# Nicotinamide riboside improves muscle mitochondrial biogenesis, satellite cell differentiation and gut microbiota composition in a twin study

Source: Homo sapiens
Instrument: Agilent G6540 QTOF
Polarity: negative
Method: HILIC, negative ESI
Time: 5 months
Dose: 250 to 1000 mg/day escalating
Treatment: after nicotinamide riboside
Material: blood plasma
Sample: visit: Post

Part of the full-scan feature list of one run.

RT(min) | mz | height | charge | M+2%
0.74 | 738.507 | 1.5e3 | - | -
0.75 | 344.989 | 1.4e3 | - | -
0.76 | 578.998 | 1.4e3 | - | -
0.76 | 414.999 | 1.4e3 | - | -
0.77 | 103.040 | 5.4e4 | 1 | -
0.77 | 59.014 | 8.3e3 | - | -
0.77 | 400.996 | 1.6e3 | - | -
0.77 | 613.000 | 1.6e3 | - | -
0.77 | 274.993 | 1.6e3 | - | -
0.77 | 378.998 | 1.4e3 | - | -
0.78 | 594.998 | 1.6e3 | - | -
0.78 | 470.997 | 1.5e3 | - | -
0.78 | 418.994 | 1.3e3 | - | -
0.79 | 117.056 | 4.8e3 | - | -
0.79 | 286.990 | 1.3e3 | - | -
0.81 | 322.996 | 1.5e3 | - | -
0.85 | 225.064 | 2.1e3 | - | -
0.92 | 129.056 | 1.6e4 | 1 | -
0.92 | 182.045 | 1.8e3 | - | -
0.92 | 450.992 | 1.5e3 | - | -
0.95 | 244.990 | 1.4e3 | - | -
0.98 | 764.556 | 6.8e3 | 1 | 10
0.98 | 762.539 | 4.5e3 | - | -
0.98 | 748.568 | 1.6e3 | - | -
0.98 | 61.989 | 1.5e3 | - | -
1.01 | 747.565 | 2.9e3 | - | -
1.01 | 745.549 | 2.4e3 | 1 | -
1.02 | 322.997 | 1.6e3 | - | -
1.02 | 348.999 | 1.5e3 | - | -
1.03 | 308.999 | 3.1e3 | - | -
1.03 | 390.997 | 2.6e3 | - | -
1.03 | 130.993 | 2.0e3 | - | -
1.03 | 300.995 | 2.0e3 | - | -
1.03 | 522.999 | 2.0e3 | - | -
1.03 | 334.995 | 1.8e3 | - | -
1.03 | 218.989 | 1.8e3 | - | -
1.03 | 444.993 | 1.8e3 | - | -
1.03 | 434.998 | 1.7e3 | - | -
1.03 | 424.993 | 1.6e3 | - | -
1.03 | 474.998 | 1.6e3 | - | -
1.03 | 366.994 | 1.6e3 | - | -
1.03 | 426.992 | 1.6e3 | - | -
1.03 | 514.997 | 1.6e3 | - | -
1.03 | 456.997 | 1.5e3 | - | -
1.03 | 719.535 | 1.5e3 | - | -
1.03 | 388.997 | 1.5e3 | - | -
1.03 | 600.999 | 1.5e3 | - | -
1.03 | 304.993 | 1.5e3 | - | -
1.03 | 537.002 | 1.5e3 | - | -
1.03 | 496.998 | 1.5e3 | - | -
1.03 | 486.999 | 1.4e3 | - | -
1.03 | 621.001 | 1.4e3 | - | -
1.03 | 320.994 | 1.4e3 | - | -
1.03 | 346.995 | 1.4e3 | - | -
1.03 | 402.999 | 1.4e3 | - | -
1.03 | 250.996 | 1.4e3 | - | -
1.03 | 662.998 | 1.4e3 | - | -
1.03 | 534.997 | 1.4e3 | - | -
1.03 | 254.989 | 1.4e3 | - | -
1.04 | 178.051 | 1.1e5 | 1 | -
1.04 | 112.986 | 6.3e4 | 1 | -
1.04 | 103.040 | 2.7e4 | 1 | -
1.04 | 68.996 | 1.3e4 | - | -
1.04 | 238.078 | 1.0e4 | - | -
1.04 | 244.989 | 3.8e3 | - | -
1.04 | 276.993 | 3.3e3 | - | -
1.04 | 162.983 | 3.1e3 | - | -
1.04 | 129.055 | 2.6e3 | - | -
1.04 | 499.000 | 2.5e3 | - | -
1.04 | 259.001 | 2.4e3 | - | -
1.04 | 318.986 | 2.2e3 | - | -
1.04 | 344.987 | 2.2e3 | - | -
1.04 | 294.987 | 2.2e3 | - | -
1.04 | 416.999 | 2.2e3 | - | -
1.04 | 384.997 | 2.1e3 | - | -
1.04 | 458.993 | 2.0e3 | 1 | 64
1.04 | 262.993 | 1.9e3 | - | -
1.04 | 526.997 | 1.9e3 | - | -
1.04 | 370.995 | 1.8e3 | - | -
1.04 | 356.996 | 1.8e3 | - | -
1.04 | 386.991 | 1.8e3 | - | -
1.04 | 579.006 | 1.8e3 | - | -
1.04 | 300.993 | 1.8e3 | - | -
1.04 | 494.992 | 1.8e3 | - | -
1.04 | 280.987 | 1.8e3 | - | -
1.04 | 316.999 | 1.8e3 | - | -
1.04 | 302.993 | 1.8e3 | - | -
1.04 | 484.997 | 1.7e3 | - | -
1.04 | 500.998 | 1.7e3 | - | -
1.04 | 506.995 | 1.6e3 | - | -
1.04 | 450.995 | 1.6e3 | - | -
1.04 | 555.002 | 1.6e3 | - | -
1.04 | 465.002 | 1.6e3 | - | -
1.04 | 336.993 | 1.6e3 | - | -
1.04 | 284.996 | 1.6e3 | - | -
1.04 | 118.993 | 1.6e3 | - | -
1.04 | 404.998 | 1.5e3 | - | -
1.04 | 293.175 | 1.5e3 | - | -
1.04 | 436.998 | 1.5e3 | - | -
1.04 | 511.000 | 1.5e3 | - | -
1.04 | 480.996 | 1.5e3 | - | -
1.04 | 516.995 | 1.5e3 | - | -
1.04 | 176.998 | 1.4e3 | - | -
1.04 | 637.001 | 1.4e3 | 1 | 96
1.04 | 438.995 | 1.4e3 | - | -
1.04 | 296.997 | 1.4e3 | - | -
1.04 | 513.000 | 1.4e3 | - | -
1.04 | 615.002 | 1.4e3 | - | -
1.04 | 560.999 | 1.4e3 | - | -
1.04 | 699.006 | 1.3e3 | - | -
1.04 | 476.999 | 1.3e3 | - | -
1.05 | 448.307 | 5.8e3 | 1 | -
1.05 | 144.992 | 3.2e3 | - | -
1.05 | 226.994 | 2.6e3 | - | -
1.05 | 391.002 | 2.1e3 | - | -
1.05 | 472.999 | 1.9e3 | - | -
1.05 | 367.001 | 1.8e3 | - | -
1.05 | 446.998 | 1.6e3 | - | -
1.05 | 462.994 | 1.5e3 | - | -
1.05 | 492.998 | 1.5e3 | - | -
1.05 | 406.995 | 1.5e3 | - | -
1.05 | 481.006 | 1.5e3 | - | -
1.05 | 400.996 | 1.4e3 | - | -
1.05 | 478.998 | 1.4e3 | - | -
1.05 | 709.002 | 1.4e3 | - | -
1.05 | 566.999 | 1.4e3 | - | -
1.05 | 298.997 | 1.4e3 | - | -
1.05 | 588.999 | 1.3e3 | - | -
1.06 | 354.991 | 1.6e3 | - | -
1.06 | 432.996 | 1.5e3 | - | -
1.06 | 455.002 | 1.5e3 | - | -
1.06 | 452.999 | 1.5e3 | - | -
1.06 | 502.997 | 1.5e3 | - | -
1.06 | 428.994 | 1.5e3 | - | -
1.06 | 414.999 | 1.4e3 | - | -
1.08 | 294.985 | 1.6e3 | - | -
1.10 | 115.040 | 4.3e3 | - | -
1.11 | 564.998 | 1.5e3 | - | -
1.14 | 268.987 | 1.5e3 | - | -
1.15 | 568.361 | 3.1e3 | - | -
1.17 | 566.346 | 4.6e3 | 1 | -
1.17 | 634.334 | 1.4e3 | - | -
1.19 | 622.998 | 1.4e3 | - | -
1.20 | 564.330 | 7.4e3 | 1 | -
1.20 | 632.319 | 1.7e3 | - | -
1.22 | 540.330 | 9.7e3 | 1 | -
1.22 | 608.317 | 2.3e3 | 1 | -
1.22 | 530.302 | 1.4e3 | - | -
1.23 | 612.330 | 3.2e3 | 1 | -
1.26 | 588.331 | 6.9e3 | 1 | 22
1.27 | 568.362 | 1.3e4 | 1 | -
1.27 | 636.349 | 2.0e3 | - | -
1.28 | 1089.707 | 2.1e3 | 1 | -
1.28 | 558.329 | 1.4e3 | - | -
1.29 | 566.346 | 1.9e4 | 1 | -
1.29 | 634.334 | 2.2e3 | - | -
1.30 | 1087.692 | 2.3e3 | 1 | -
1.31 | 1085.674 | 1.6e3 | - | -
1.32 | 632.318 | 1.8e3 | 1 | -
1.32 | 440.998 | 1.7e3 | - | -
1.33 | 564.331 | 2.7e4 | 1 | -
1.33 | 1083.662 | 2.7e3 | 1 | -
1.33 | 452.996 | 1.4e3 | - | -
1.34 | 1059.660 | 4.2e3 | 1 | 23
1.35 | 540.331 | 4.0e4 | 1 | 5
1.36 | 1035.662 | 5.5e3 | 1 | 18
1.36 | 608.318 | 3.6e3 | 1 | -
1.36 | 480.309 | 1.7e3 | - | -
1.36 | 530.302 | 1.7e3 | 1 | 54
1.36 | 1530.997 | 1.5e3 | - | -
1.39 | 538.315 | 1.9e3 | - | -
1.39 | 554.998 | 1.4e3 | - | -
1.43 | 584.357 | 1.5e3 | 1 | -
1.44 | 344.986 | 1.4e3 | - | -
1.49 | 396.992 | 1.5e3 | - | -
1.53 | 244.988 | 1.7e3 | - | -
1.55 | 580.998 | 1.6e3 | - | -
1.56 | 255.135 | 1.5e3 | - | -
1.58 | 357.056 | 6.5e3 | - | -
1.58 | 243.062 | 4.4e3 | - | -
1.58 | 279.039 | 1.8e3 | - | -
1.59 | 333.094 | 3.1e3 | - | -
1.59 | 289.068 | 2.9e3 | - | -
1.60 | 334.993 | 1.4e3 | - | -
1.64 | 268.988 | 1.4e3 | - | -
1.67 | 244.988 | 1.5e3 | - | -
1.72 | 318.986 | 1.7e3 | - | -
1.75 | 350.993 | 1.5e3 | - | -
1.80 | 241.120 | 2.6e3 | - | -
1.82 | 524.279 | 4.8e3 | 1 | 16
1.83 | 430.994 | 1.3e3 | - | -
1.85 | 500.279 | 5.5e3 | 1 | 12
1.85 | 185.031 | 2.5e3 | - | -
1.85 | 314.991 | 1.6e3 | - | -
1.86 | 376.990 | 1.4e3 | - | -
1.87 | 420.997 | 1.3e3 | - | -
1.88 | 194.991 | 1.4e3 | - | -
1.90 | 228.038 | 2.4e3 | - | -
1.91 | 478.294 | 3.8e3 | 1 | -
1.91 | 376.989 | 1.8e3 | - | -
